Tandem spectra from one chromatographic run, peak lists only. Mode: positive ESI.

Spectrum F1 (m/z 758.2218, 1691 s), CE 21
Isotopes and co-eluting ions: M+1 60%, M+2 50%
86.872 (2)
149.045 (7)
153.802 (2)
203.086 (13)
221.084 (8)
239.095 (4)
281.052 (19)
299.061 (24)
341.018 (8)
355.070 (15)
359.030 (16)
400.749 (2)
415.037 (14)
429.089 (8)
503.106 (11)
758.221 (100)

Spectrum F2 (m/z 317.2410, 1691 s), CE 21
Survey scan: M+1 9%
102.128 (100)
160.998 (23)
181.830 (20)
218.970 (20)
268.804 (22)

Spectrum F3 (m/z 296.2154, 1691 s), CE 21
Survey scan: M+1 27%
52.024 (6)
90.977 (9)
125.107 (20)
207.186 (40)
296.216 (100)

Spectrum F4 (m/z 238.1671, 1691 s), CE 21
54.907 (8)
131.086 (15)
132.089 (19)
203.085 (41)
238.167 (100)

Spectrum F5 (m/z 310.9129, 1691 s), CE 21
54.037 (16)
63.035 (16)
203.085 (100)
207.185 (30)

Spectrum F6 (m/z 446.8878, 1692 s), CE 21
63.950 (60)
149.023 (100)
174.938 (74)
213.016 (68)
361.027 (60)

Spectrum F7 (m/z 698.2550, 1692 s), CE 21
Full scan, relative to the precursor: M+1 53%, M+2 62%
149.045 (20)
221.085 (23)
225.043 (30)
239.094 (39)
269.112 (19)
295.103 (62)
369.121 (26)
477.266 (20)
698.258 (100)

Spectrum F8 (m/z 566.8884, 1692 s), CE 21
111.135 (79)
221.068 (92)
221.231 (91)
335.148 (100)
376.002 (88)
512.537 (85)

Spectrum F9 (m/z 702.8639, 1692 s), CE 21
99.114 (80)
243.270 (96)
590.645 (89)
599.313 (100)

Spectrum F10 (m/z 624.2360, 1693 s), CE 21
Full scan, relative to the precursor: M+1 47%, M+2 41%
187.947 (16)
203.085 (100)
221.084 (35)
239.095 (24)
273.725 (15)
295.103 (28)
371.748 (16)
435.513 (15)
624.235 (44)

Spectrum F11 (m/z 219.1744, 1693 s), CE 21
185.176 (6)
219.174 (100)

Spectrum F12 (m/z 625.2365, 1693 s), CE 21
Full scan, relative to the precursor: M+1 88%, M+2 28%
101.107 (61)
104.019 (74)
109.856 (58)
115.141 (58)
118.996 (63)
319.199 (61)
356.172 (81)
462.685 (69)
471.053 (87)
625.237 (100)

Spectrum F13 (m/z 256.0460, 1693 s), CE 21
88.076 (7)
101.994 (6)
147.856 (5)
194.009 (59)
203.085 (37)
220.929 (6)
256.046 (100)

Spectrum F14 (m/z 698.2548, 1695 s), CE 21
103.443 (100)
103.492 (91)
122.238 (68)
134.038 (74)
151.488 (72)
237.294 (86)
243.589 (67)
281.614 (73)
636.280 (81)

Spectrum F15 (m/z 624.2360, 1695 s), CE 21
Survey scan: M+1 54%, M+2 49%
67.264 (92)
93.280 (100)
105.691 (86)
165.674 (97)
169.779 (99)
358.745 (86)

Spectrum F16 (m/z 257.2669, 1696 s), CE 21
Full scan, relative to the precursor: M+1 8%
80.096 (5)
85.981 (5)
93.104 (5)
219.077 (5)
219.169 (6)
257.267 (100)

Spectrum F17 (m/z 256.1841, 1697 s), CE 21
145.188 (1)
179.140 (1)
194.009 (12)
250.301 (2)
256.184 (100)

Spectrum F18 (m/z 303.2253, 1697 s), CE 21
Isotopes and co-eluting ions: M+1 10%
67.097 (41)
96.966 (37)
102.128 (100)
105.127 (35)
112.026 (36)
151.083 (38)
158.950 (38)
171.158 (42)
187.960 (36)
198.200 (34)
217.766 (39)

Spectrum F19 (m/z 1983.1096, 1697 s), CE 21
190.174 (19)
203.085 (100)
348.721 (22)
416.149 (19)
530.710 (17)
773.897 (20)
1163.875 (21)
1170.557 (22)
1198.746 (21)
1273.570 (23)
1375.608 (21)

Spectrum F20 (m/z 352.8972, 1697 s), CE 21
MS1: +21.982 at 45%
76.037 (47)
80.948 (100)
126.054 (56)
260.068 (48)

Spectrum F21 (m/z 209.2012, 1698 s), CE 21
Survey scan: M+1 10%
149.024 (3)
209.201 (100)

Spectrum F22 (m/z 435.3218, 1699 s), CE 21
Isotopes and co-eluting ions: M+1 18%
127.877 (18)
128.018 (21)
129.145 (23)
202.078 (100)

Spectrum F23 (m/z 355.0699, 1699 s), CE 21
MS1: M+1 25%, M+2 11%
73.047 (23)
202.077 (41)
203.081 (8)
285.010 (26)
304.176 (7)
355.070 (100)

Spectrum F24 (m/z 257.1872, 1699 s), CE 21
129.120 (14)
140.840 (12)
175.004 (12)
202.078 (72)
257.187 (100)

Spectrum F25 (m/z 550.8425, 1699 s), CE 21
84.777 (16)
99.259 (15)
117.002 (17)
131.793 (14)
132.232 (14)
173.749 (17)
183.411 (18)
184.166 (15)
202.077 (100)

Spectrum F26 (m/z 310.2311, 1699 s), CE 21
56.960 (21)
125.108 (51)
173.199 (20)
202.077 (100)
207.185 (58)
222.085 (24)
258.282 (20)
310.231 (92)

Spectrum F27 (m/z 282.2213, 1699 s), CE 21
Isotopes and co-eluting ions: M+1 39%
90.977 (33)
181.930 (20)
202.078 (100)
203.086 (23)
262.190 (18)
282.222 (95)

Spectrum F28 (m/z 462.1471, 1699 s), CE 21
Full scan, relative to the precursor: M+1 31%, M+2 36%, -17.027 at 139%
50.004 (14)
123.070 (17)
202.078 (100)
217.974 (16)
425.175 (15)
449.139 (16)

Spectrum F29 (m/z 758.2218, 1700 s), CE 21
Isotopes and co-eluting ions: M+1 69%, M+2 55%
140.892 (3)
149.045 (8)
202.077 (14)
203.084 (2)
221.084 (6)
225.042 (5)
239.095 (7)
281.051 (15)
299.062 (31)
305.064 (3)
341.018 (10)
355.071 (12)
359.028 (14)
415.036 (9)
429.088 (14)
503.108 (13)
749.195 (3)
758.221 (100)

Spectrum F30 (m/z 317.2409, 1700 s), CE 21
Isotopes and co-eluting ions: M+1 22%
60.929 (21)
79.949 (17)
95.894 (18)
102.128 (80)
155.969 (18)
166.003 (18)
167.047 (17)
189.119 (20)
202.078 (100)
265.048 (17)

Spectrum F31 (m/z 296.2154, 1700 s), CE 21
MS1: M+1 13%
54.025 (6)
90.977 (13)
114.042 (6)
125.107 (28)
202.077 (37)
207.186 (48)
240.248 (6)
243.039 (7)
296.215 (100)

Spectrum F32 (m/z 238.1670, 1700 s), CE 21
82.027 (7)
86.898 (8)
131.085 (10)
132.089 (13)
202.078 (28)
203.085 (9)
208.094 (7)
213.109 (7)
233.824 (7)
238.167 (100)

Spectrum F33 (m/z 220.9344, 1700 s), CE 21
90.977 (65)
146.817 (24)
202.077 (100)

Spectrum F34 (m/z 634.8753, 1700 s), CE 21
98.130 (12)
115.965 (14)
146.070 (15)
202.077 (100)
477.732 (14)
602.389 (13)

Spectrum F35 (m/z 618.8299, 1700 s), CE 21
87.053 (16)
102.127 (17)
152.929 (15)
202.078 (100)
260.848 (16)
332.920 (16)

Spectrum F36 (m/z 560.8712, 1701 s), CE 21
65.025 (59)
70.052 (59)
147.094 (52)
158.964 (100)

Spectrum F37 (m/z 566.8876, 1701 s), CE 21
158.964 (100)
180.884 (79)
197.153 (78)
203.071 (80)
205.928 (79)
234.026 (89)

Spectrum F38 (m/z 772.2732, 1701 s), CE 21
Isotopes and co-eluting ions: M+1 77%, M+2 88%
205.845 (43)
221.085 (56)
334.277 (46)
351.266 (51)
363.764 (41)
393.202 (57)
395.336 (49)
431.456 (48)
531.839 (49)
772.274 (100)

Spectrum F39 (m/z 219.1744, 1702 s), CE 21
70.075 (5)
203.085 (47)
219.174 (100)

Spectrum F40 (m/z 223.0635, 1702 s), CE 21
84.913 (24)
134.933 (26)
149.023 (30)
211.239 (23)
223.064 (100)

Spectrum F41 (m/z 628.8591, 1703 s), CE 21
66.919 (73)
108.860 (86)
127.130 (77)
146.163 (70)
155.861 (73)
160.040 (90)
227.263 (81)
349.409 (79)
410.295 (93)
430.768 (79)
492.882 (100)

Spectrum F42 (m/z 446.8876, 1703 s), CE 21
149.023 (100)
160.056 (69)
181.956 (79)
208.258 (95)
247.863 (72)
317.012 (72)
410.369 (70)
427.316 (80)

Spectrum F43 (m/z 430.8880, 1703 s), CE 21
84.930 (14)
98.984 (22)
119.895 (16)
148.935 (17)
158.964 (100)
203.086 (77)
430.887 (20)

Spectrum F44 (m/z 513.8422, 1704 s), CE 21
57.681 (75)
74.666 (100)
82.719 (79)
98.550 (88)
118.683 (79)
174.688 (74)
211.230 (76)
229.730 (76)

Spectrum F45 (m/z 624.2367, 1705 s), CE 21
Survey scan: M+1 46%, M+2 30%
75.006 (19)
127.923 (16)
203.085 (100)
212.794 (18)
221.084 (48)
301.073 (15)
314.342 (18)
518.555 (17)
624.237 (47)

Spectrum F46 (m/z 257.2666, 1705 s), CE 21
75.984 (6)
80.041 (6)
111.954 (6)
145.081 (7)
217.016 (6)
257.267 (100)

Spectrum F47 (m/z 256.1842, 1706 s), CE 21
88.076 (2)
98.971 (1)
194.009 (10)
203.085 (8)
256.184 (100)

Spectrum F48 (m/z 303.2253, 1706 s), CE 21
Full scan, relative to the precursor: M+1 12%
55.504 (33)
58.105 (28)
90.180 (27)
102.128 (100)
103.358 (35)
117.698 (27)
139.551 (30)
183.533 (32)
238.768 (27)

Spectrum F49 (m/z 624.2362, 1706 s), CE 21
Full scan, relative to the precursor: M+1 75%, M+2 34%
71.753 (80)
73.138 (94)
74.928 (88)
153.186 (84)
305.653 (100)

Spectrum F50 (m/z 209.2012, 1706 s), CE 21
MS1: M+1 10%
98.011 (2)
106.951 (2)
127.943 (2)
133.822 (2)
149.023 (3)
209.201 (100)

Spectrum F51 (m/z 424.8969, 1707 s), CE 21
54.901 (30)
60.030 (35)
67.889 (32)
82.068 (29)
92.873 (32)
158.964 (100)
170.855 (30)
212.192 (33)
262.111 (31)
424.896 (79)

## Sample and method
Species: Homo sapiens; human cytomegalovirus
Mass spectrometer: Thermo Orbitrap Exploris 240
Sample: material: cultured primary fibroblast cells; time: 72 hours post infection; strain: primary human foreskin fibroblasts (HFF); treatment: HCMV infection with phosphonoacetic acid; dose: 100 ug/mL; method: positive mode, reversed phase C18
Dataset: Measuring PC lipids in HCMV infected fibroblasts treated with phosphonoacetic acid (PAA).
